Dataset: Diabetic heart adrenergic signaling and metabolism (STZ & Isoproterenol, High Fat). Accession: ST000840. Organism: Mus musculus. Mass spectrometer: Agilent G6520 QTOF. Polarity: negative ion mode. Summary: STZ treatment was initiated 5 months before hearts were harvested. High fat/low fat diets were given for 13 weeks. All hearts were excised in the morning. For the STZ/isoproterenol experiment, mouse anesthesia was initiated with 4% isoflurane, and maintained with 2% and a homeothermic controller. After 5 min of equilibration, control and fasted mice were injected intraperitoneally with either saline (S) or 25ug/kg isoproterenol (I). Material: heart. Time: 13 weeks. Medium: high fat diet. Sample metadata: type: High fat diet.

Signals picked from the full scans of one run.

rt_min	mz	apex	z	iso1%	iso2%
0.20	991.924	8.3e2	-	-	-
0.35	247.029	1.3e3	-	-	-
0.45	703.472	9.6e2	-	-	-
0.51	676.474	1.2e3	-	-	-
0.53	868.535	1.0e3	-	-	-
0.58	766.752	8.1e2	-	-	-
0.66	894.558	9.7e2	-	-	-
0.68	716.497	1.8e3	-	-	-
0.71	120.031	9.4e2	-	-	-
0.73	280.969	8.7e2	-	-	-
0.79	794.528	8.8e2	-	-	-
0.86	465.113	9.0e2	-	-	-
0.89	834.491	9.0e2	-	-	-
0.94	833.485	8.3e2	-	-	-
0.96	848.496	1.6e3	-	-	-
0.96	233.030	8.8e2	-	-	-
0.98	892.572	8.9e2	1	72	-
1.03	704.475	9.1e2	-	-	-
1.06	868.531	9.7e2	-	-	-
1.08	232.991	1.1e3	-	-	-
1.11	271.086	1.0e3	-	-	-
1.13	636.187	1.0e3	-	-	-
1.14	120.030	9.1e2	-	-	-
1.16	422.212	8.9e2	-	-	-
1.18	850.490	1.0e3	-	-	-
1.18	232.911	8.9e2	-	-	-
1.18	658.547	8.5e2	-	-	-
1.24	465.113	1.2e3	-	-	-
1.28	233.028	8.2e2	-	-	-
1.33	848.512	1.2e3	-	-	-
1.34	681.537	1.1e3	-	-	-
1.38	800.530	1.0e3	-	-	-
1.39	824.475	2.6e3	-	-	-
1.41	675.455	4.0e3	-	-	-
1.41	679.477	9.0e2	-	-	-
1.42	198.944	9.5e2	-	-	-
1.44	848.533	1.3e3	-	-	-
1.44	822.552	9.5e2	-	-	-
1.44	120.030	9.5e2	-	-	-
1.46	248.960	1.4e3	-	-	-
1.47	769.520	1.8e3	1	26	-
1.47	211.067	1.5e3	-	-	-
1.51	676.458	2.0e3	-	-	-
1.51	285.084	1.6e3	-	-	-
1.51	406.141	1.5e3	-	-	-
1.51	465.107	1.0e3	1	40	-
1.52	701.471	2.5e3	1	46	60
1.52	677.458	2.4e3	1	42	-
1.52	699.493	1.3e3	-	-	-
1.54	825.480	1.5e3	-	-	-
1.54	794.531	1.2e3	-	-	-
1.54	600.212	1.1e3	1	52	-
1.56	834.483	1.3e3	-	-	-
1.56	684.563	1.1e3	-	-	-
1.56	652.509	9.4e2	-	-	-
1.56	801.531	8.2e2	-	-	-
1.57	590.528	3.9e3	1	45	13
1.57	309.207	1.9e3	-	-	-
1.57	327.218	1.9e3	-	-	-
1.57	826.470	1.4e3	-	-	-
1.57	742.512	1.2e3	-	-	-
1.57	289.044	1.0e3	-	-	-
1.57	847.587	8.1e2	-	-	-
1.59	650.548	1.4e3	1	61	-
1.59	271.086	1.2e3	-	-	-
1.59	788.495	1.1e3	-	-	-
1.59	700.494	9.2e2	-	-	-
1.61	822.547	1.2e3	-	-	-
1.61	833.478	1.1e3	-	-	-
1.61	778.537	1.0e3	-	-	-
1.62	519.090	9.8e2	1	45	-
1.62	825.472	9.6e2	-	-	-
1.64	136.883	9.5e2	-	-	-
1.66	233.032	1.2e3	-	-	-
1.66	423.085	9.4e2	-	-	-
1.66	160.832	9.2e2	-	-	-
1.66	194.895	9.0e2	-	-	-
1.67	274.038	2.7e3	-	-	-
1.67	188.928	2.4e3	-	-	-
1.67	339.019	2.0e3	-	-	-
1.67	331.091	1.1e3	-	-	-
1.67	402.125	1.1e3	-	-	-
1.67	275.094	1.1e3	-	-	-
1.67	232.988	1.0e3	-	-	-
1.67	198.882	9.4e2	-	-	-
1.67	361.174	8.4e2	-	-	-
1.67	346.082	8.3e2	-	-	-
1.69	325.009	3.3e3	1	25	-
1.69	347.074	1.9e3	-	-	-
1.69	329.077	1.2e3	-	-	-
1.69	204.902	1.1e3	-	-	-
1.69	138.932	1.0e3	-	-	-
1.69	174.050	9.1e2	-	-	-
1.71	232.912	3.0e3	-	-	-
1.71	388.116	1.8e3	-	-	-
1.71	116.958	1.7e3	-	-	-
1.71	331.083	1.4e3	-	-	-
1.71	433.271	1.4e3	-	-	-
1.71	487.256	1.3e3	-	-	-
1.71	503.242	1.0e3	-	-	-
1.71	432.244	9.4e2	-	-	-
1.71	486.233	9.3e2	-	-	-
1.74	327.007	1.3e3	-	-	-
1.74	246.884	9.6e2	-	-	-
1.74	136.926	9.6e2	-	-	-
1.76	208.922	1.2e3	-	-	-
1.76	286.894	1.2e3	-	-	-
1.76	176.973	8.0e2	-	-	-
1.77	355.096	2.1e3	1	22	57
1.77	573.285	1.0e3	-	-	-
1.79	141.008	3.2e3	-	-	-
1.79	355.092	2.4e3	1	20	51
1.79	199.794	8.7e2	-	-	-
1.79	440.238	8.5e2	-	-	-
1.81	197.797	2.2e3	-	-	-
1.81	834.469	8.6e2	-	-	-
1.81	623.293	8.2e2	-	-	-
1.84	523.270	2.8e3	1	34	36
1.84	547.274	2.6e3	1	45	-
1.84	495.232	1.8e3	-	-	-
1.84	195.800	1.3e3	-	-	-
1.84	522.262	1.1e3	-	-	-
1.86	493.216	1.9e3	-	-	-
1.86	676.454	1.9e3	-	-	-
1.86	600.300	1.6e3	-	-	-
1.86	417.055	1.3e3	-	-	-
1.86	545.258	1.2e3	-	-	-
1.86	563.288	9.2e2	-	-	-
1.86	591.302	9.2e2	-	-	-
1.86	470.228	8.7e2	-	-	-
1.87	655.535	3.9e3	-	-	-
1.87	549.286	3.5e3	-	-	-
1.87	519.243	1.6e3	-	-	-
1.87	593.313	1.5e3	-	-	-
1.87	469.213	1.4e3	-	-	-
1.87	509.235	1.2e3	-	-	-
1.87	491.219	1.1e3	-	-	-
1.87	503.251	1.0e3	-	-	-
1.87	468.221	9.3e2	-	-	-
1.89	521.258	3.1e3	-	-	-
1.89	553.299	2.4e3	-	-	-
1.89	519.239	1.6e3	-	-	-
1.89	467.190	1.2e3	-	-	-
1.89	482.225	1.2e3	-	-	-
1.89	479.197	9.9e2	-	-	-
1.89	421.217	9.3e2	-	-	-
1.89	601.497	9.2e2	-	-	-
1.89	652.516	9.0e2	-	-	-
1.91	435.233	4.4e3	1	34	-
1.91	480.289	4.4e3	-	-	-
1.91	629.504	3.7e3	1	31	-
1.91	459.238	2.3e3	-	-	-
1.91	431.203	1.9e3	-	-	-
1.91	601.304	1.6e3	-	-	-
1.91	357.915	1.1e3	-	-	-
1.91	271.213	1.1e3	-	-	-
1.91	495.303	1.0e3	-	-	-
1.91	607.338	9.8e2	-	-	-
1.92	481.214	3.9e3	-	-	-
1.92	297.229	3.5e3	-	-	-
1.92	504.289	2.5e3	-	-	-
1.92	550.291	2.0e3	-	-	-
1.92	494.296	1.9e3	-	-	-
1.92	464.280	1.7e3	-	-	-
1.92	574.292	1.4e3	-	-	-
1.92	508.317	1.4e3	-	-	-
1.92	241.172	1.3e3	-	-	-
1.92	540.311	1.3e3	-	-	-
1.92	460.242	1.2e3	-	-	-
1.92	425.198	9.6e2	-	-	-
1.92	449.261	8.1e2	-	-	-
1.94	541.342	4.1e3	-	-	-
1.94	457.218	3.2e3	1	30	-
1.94	599.298	3.1e3	-	-	-
1.94	605.311	3.1e3	1	63	-
1.94	531.279	2.9e3	-	-	-
1.94	598.291	2.4e3	-	-	-
1.94	566.302	1.6e3	-	-	-
1.94	506.301	1.5e3	-	-	-
1.94	436.236	1.5e3	-	-	-
1.94	144.038	1.5e3	-	-	-
1.94	997.980	1.5e3	-	-	-
1.94	152.986	1.4e3	-	-	-
1.94	518.296	1.2e3	-	-	-
1.94	509.242	1.2e3	-	-	-
1.94	476.292	1.1e3	-	-	-
1.94	455.201	1.1e3	-	-	-
1.94	823.547	1.1e3	-	-	-
1.94	565.279	1.0e3	-	-	-
1.94	828.960	9.6e2	-	-	-
1.94	509.318	9.0e2	-	-	-
1.94	522.325	8.2e2	-	-	-
1.94	442.128	8.1e2	-	-	-
1.96	675.454	3.5e3	-	-	-
1.96	563.311	1.4e3	-	-	-
1.96	308.259	1.2e3	-	-	-
1.96	603.938	1.1e3	-	-	-
1.96	553.182	8.6e2	-	-	-
1.97	463.282	3.8e3	-	-	-
1.97	585.324	3.1e3	1	49	-
1.97	487.284	1.6e3	-	-	-
1.97	513.306	1.5e3	-	-	-
1.97	443.305	1.5e3	-	-	-
1.97	525.270	1.2e3	-	-	-
1.97	567.304	1.2e3	-	-	-
1.97	535.236	1.0e3	-	-	-
1.97	118.896	9.2e2	-	-	-
1.97	564.309	8.1e2	-	-	-
1.99	702.481	2.7e3	-	-	-
1.99	528.286	2.5e3	-	-	-
1.99	483.231	2.0e3	1	51	-
1.99	465.268	1.8e3	-	-	-
1.99	441.276	1.8e3	-	-	-
1.99	146.072	1.7e3	-	-	-
1.99	419.260	1.6e3	-	-	-
1.99	651.542	1.6e3	-	-	-
1.99	560.308	1.5e3	-	-	-
1.99	507.224	1.4e3	-	-	-
1.99	491.214	1.2e3	-	-	-
1.99	716.509	1.1e3	-	-	-
1.99	115.032	9.2e2	-	-	-
1.99	395.246	8.6e2	-	-	-
2.01	552.298	3.8e3	-	-	-
2.01	446.174	3.1e3	-	-	-
2.01	481.287	1.7e3	-	-	-
2.01	324.275	1.3e3	-	-	-
2.01	394.249	1.1e3	-	-	-
2.01	796.518	9.1e2	-	-	-
2.01	187.121	9.0e2	-	-	-
2.01	635.184	8.5e2	-	-	-
2.01	868.563	8.4e2	-	-	-
2.02	727.966	4.2e3	-	-	-
2.02	581.935	2.5e3	-	-	-
2.02	326.290	2.3e3	-	-	-
2.02	168.056	1.9e3	-	-	-
2.02	308.264	1.4e3	-	-	-
2.02	474.210	1.4e3	-	-	-
2.02	242.168	1.3e3	-	-	-
2.02	540.318	1.2e3	-	-	-
2.02	693.946	1.1e3	-	-	-
2.02	251.184	8.7e2	-	-	-
2.04	539.323	2.5e3	-	-	-
2.04	239.224	2.2e3	-	-	-
2.04	267.241	1.9e3	-	-	-
2.04	485.278	1.8e3	-	-	-
2.04	298.253	1.6e3	-	-	-
2.04	144.037	1.6e3	-	-	-
2.04	289.126	1.5e3	-	-	-
2.04	157.112	1.2e3	-	-	-
2.04	217.107	1.2e3	-	-	-
2.04	341.196	1.2e3	-	-	-
2.04	202.099	1.0e3	-	-	-
2.04	476.288	9.7e2	-	-	-
2.04	215.154	9.5e2	-	-	-
2.04	509.324	9.1e2	-	-	-
2.04	366.321	8.1e2	-	-	-
2.05	277.200	2.4e3	-	-	-
2.05	457.226	2.2e3	-	-	-
2.05	462.272	2.1e3	-	-	-
2.05	265.097	1.9e3	-	-	-
2.05	365.228	1.6e3	-	-	-
2.05	213.118	1.5e3	-	-	-
2.05	263.105	1.4e3	-	-	-
2.05	313.238	1.3e3	-	-	-
2.05	319.119	1.3e3	-	-	-
2.05	322.261	1.1e3	-	-	-
2.05	315.272	1.1e3	-	-	-
2.05	265.236	1.0e3	-	-	-
2.05	125.030	9.7e2	-	-	-
2.07	311.221	4.3e3	1	31	-
2.07	414.275	4.3e3	-	-	-
2.07	227.189	3.6e3	1	23	-
2.07	311.276	3.5e3	-	-	-
2.07	278.112	2.8e3	-	-	-
2.07	402.304	1.8e3	-	-	-
2.07	324.271	1.3e3	-	-	-
2.07	243.181	1.3e3	-	-	-
2.07	251.188	1.0e3	-	-	-
2.07	394.243	1.0e3	-	-	-
2.07	645.568	9.2e2	-	-	-
2.07	616.528	9.2e2	-	-	-
2.07	239.149	8.7e2	-	-	-
2.07	60.989	8.1e2	-	-	-
2.09	417.282	3.9e3	-	-	-
2.09	473.201	3.5e3	1	36	-
2.09	621.576	3.2e3	1	34	-
2.09	345.266	1.8e3	-	-	-
2.09	477.317	1.1e3	-	-	-
2.09	343.208	9.3e2	-	-	-
2.09	447.182	8.9e2	-	-	-
2.09	141.006	8.7e2	-	-	-
2.09	85.023	8.3e2	-	-	-
2.10	284.252	4.2e3	-	-	-
2.10	253.204	3.6e3	1	22	-
2.10	599.210	3.6e3	1	55	26
2.10	213.115	1.5e3	-	-	-
2.10	606.313	1.5e3	-	-	-
2.10	659.549	1.3e3	-	-	-
2.10	793.279	1.3e3	-	-	-
2.10	419.330	1.1e3	-	-	-
2.10	519.247	1.1e3	-	-	-
2.10	794.282	1.1e3	-	-	-
2.10	112.043	1.0e3	-	-	-
2.12	163.051	3.9e3	-	-	-
2.12	123.004	2.4e3	-	-	-
2.12	287.147	2.3e3	-	-	-
2.12	462.342	1.9e3	-	-	-
2.12	306.236	1.7e3	-	-	-
2.12	372.051	1.4e3	-	-	-
2.12	134.041	1.3e3	-	-	-
2.12	474.359	1.0e3	-	-	-
2.14	371.050	3.5e3	1	26	29
2.14	285.085	3.3e3	-	-	-
2.14	343.303	2.5e3	-	-	-
2.14	149.000	2.2e3	-	-	-
2.14	403.294	2.0e3	-	-	-
2.14	479.163	1.9e3	-	-	-
2.14	359.104	1.9e3	-	-	-
2.14	299.029	1.9e3	-	-	-
2.14	644.556	1.9e3	-	-	-
2.14	592.536	1.6e3	-	-	-
2.14	578.529	1.5e3	1	42	-
2.14	240.046	1.5e3	-	-	-
2.14	831.626	1.0e3	-	-	-
2.14	632.563	9.6e2	-	-	-
2.14	465.161	9.0e2	-	-	-
2.15	445.347	3.0e3	1	33	-
2.15	473.363	2.4e3	-	-	-
2.15	707.606	2.4e3	-	-	-
2.15	298.031	2.2e3	-	-	-
2.15	553.305	2.0e3	-	-	-
2.15	263.101	1.5e3	-	-	-
2.15	313.295	1.5e3	-	-	-
2.15	697.507	9.0e2	-	-	-
2.17	848.572	4.5e3	1	53	-
2.17	833.600	1.7e3	1	65	-
2.17	559.306	1.4e3	-	-	-
2.17	673.477	8.6e2	-	-	-
2.19	800.529	3.1e3	1	52	27
2.19	260.058	3.0e3	-	-	-
2.19	108.989	2.7e3	-	-	-
2.19	896.563	2.6e3	-	-	-
2.19	772.556	2.6e3	1	55	-
2.19	778.541	2.4e3	-	-	-
2.19	844.535	2.3e3	-	-	-
2.19	750.518	2.2e3	-	-	-
2.19	872.562	2.0e3	1	70	-
2.19	804.535	1.8e3	1	59	-
2.19	599.502	1.6e3	-	-	-
2.19	780.529	1.5e3	-	-	-
2.19	509.339	1.5e3	-	-	-
2.19	870.545	1.5e3	-	-	-
2.19	880.510	1.4e3	-	-	-
2.19	882.509	1.1e3	-	-	-
2.19	746.532	1.0e3	-	-	-
2.19	744.517	9.9e2	-	-	-
2.19	535.242	9.3e2	-	-	-
2.19	795.554	8.2e2	-	-	-
2.20	421.125	4.0e3	1	29	34
2.20	602.501	3.6e3	-	-	-
2.20	421.280	2.8e3	1	26	-
2.20	365.230	2.3e3	1	25	-
2.20	513.314	2.1e3	-	-	-
2.20	600.496	1.6e3	-	-	-
2.20	633.474	1.4e3	-	-	-
2.20	691.482	1.3e3	-	-	-
2.20	449.157	1.3e3	-	-	-
2.20	667.487	1.1e3	-	-	-
2.20	332.046	8.5e2	-	-	-
2.22	587.299	4.1e3	1	44	50
2.22	419.274	2.5e3	-	-	-
2.22	447.306	1.9e3	-	-	-
2.22	1089.204	1.4e3	1	87	107
2.22	696.575	1.4e3	-	-	-
2.22	899.568	1.4e3	-	-	-
2.22	423.294	1.2e3	-	-	-
2.22	690.565	1.2e3	-	-	-
2.22	943.171	1.0e3	-	-	-
2.24	729.501	2.5e3	1	55	-
2.24	605.455	1.7e3	-	-	-
2.24	1165.219	1.5e3	1	74	62
2.24	199.026	1.3e3	-	-	-
2.24	752.537	1.2e3	-	-	-
2.24	1163.220	1.1e3	1	101	-
2.24	829.528	9.6e2	-	-	-
2.24	1015.188	9.4e2	-	-	-
2.24	941.176	8.5e2	1	81	-
2.25	281.024	3.7e3	-	-	-
2.25	753.519	2.5e3	1	51	83
2.25	1017.185	1.2e3	1	74	57
2.25	1016.190	1.1e3	-	-	-
2.25	737.313	9.6e2	-	-	-
2.25	603.321	9.5e2	-	-	-
2.27	660.527	3.6e3	-	-	-
2.27	689.476	2.5e3	-	-	-
2.27	1029.201	2.0e3	1	89	-
2.27	709.507	1.4e3	-	-	-
2.27	672.545	1.2e3	-	-	-
2.27	461.168	1.2e3	-	-	-
2.27	495.247	8.1e2	-	-	-
